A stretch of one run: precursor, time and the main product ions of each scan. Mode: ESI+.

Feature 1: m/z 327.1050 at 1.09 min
**weak** 86.0964,111.0442,116.0707,130.0864,137.0599,166.0499,191.1510,281.1134
**medium** 70.0654,72.0810,81.0335,84.0809,91.8887,108.0446,127.0392,140.0709,166.0867
**strong** 327.1051

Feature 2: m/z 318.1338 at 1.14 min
**weak** 91.9413,123.0445,149.1342,153.8083,188.0706,188.9689,216.8102
**medium** 72.0811,84.0445,84.0809,86.0966,116.0710,130.0866,269.8905,300.1216,301.1174
**strong** 318.1330

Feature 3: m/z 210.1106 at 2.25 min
**medium** 70.0654,86.0965,87.0441,94.0652,97.0762,123.0807,147.1170,148.0759,151.0390,152.0706,163.1227,164.0707,165.0912,165.1023
**strong** 59.0496,166.0862,194.0819,210.1114

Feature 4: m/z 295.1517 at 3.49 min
**weak** 69.0702,81.0700,83.0856,87.0440,91.0543,95.0854,105.0700,107.0855,108.0809,121.1010,125.0964,130.0655,133.1015,149.0601,151.1120,169.1052,258.2320
**strong** 295.1515

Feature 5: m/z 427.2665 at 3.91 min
**weak** 69.0702,91.8890,95.0855,97.0648,107.0857,109.0650,109.1013,119.0856,123.0804,133.1015,149.0963,159.1169,171.1169,304.1169,355.2637
**medium** 81.0700,161.1325
**strong** 427.2667

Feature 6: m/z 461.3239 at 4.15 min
**weak** 69.0702,93.0700,97.0648,121.1012,133.1016,161.1321,175.1119,325.8809
**medium** 55.0548,81.0701,83.0855,95.0855,99.0440,107.0858,109.1015,135.1172,145.1013
**strong** 461.3239

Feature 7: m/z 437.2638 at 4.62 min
**weak** 67.0546,93.0699,121.1012,125.0966,130.0655,135.1170,149.0237,149.1326,159.1161,171.1179,273.2216
**medium** 81.0700,95.0857,99.0805,107.0857,109.1014,327.2678
**strong** 437.2636

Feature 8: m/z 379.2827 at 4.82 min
**weak** 64.9241,84.8675,89.0599,99.0441,114.1269,123.0805,170.0071,199.8586,206.8425,251.1796,280.0551
**medium** 69.0702,81.0701,90.9765
**strong** 379.2818

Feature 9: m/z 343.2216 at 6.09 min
**weak** 67.0545,69.0702,81.0700,83.0856,89.0597,95.0855,97.1011,109.1013,121.1013,123.1169,133.0862,133.1013,149.1326,163.0752,165.0912,245.2264,263.2369
**strong** 343.2220
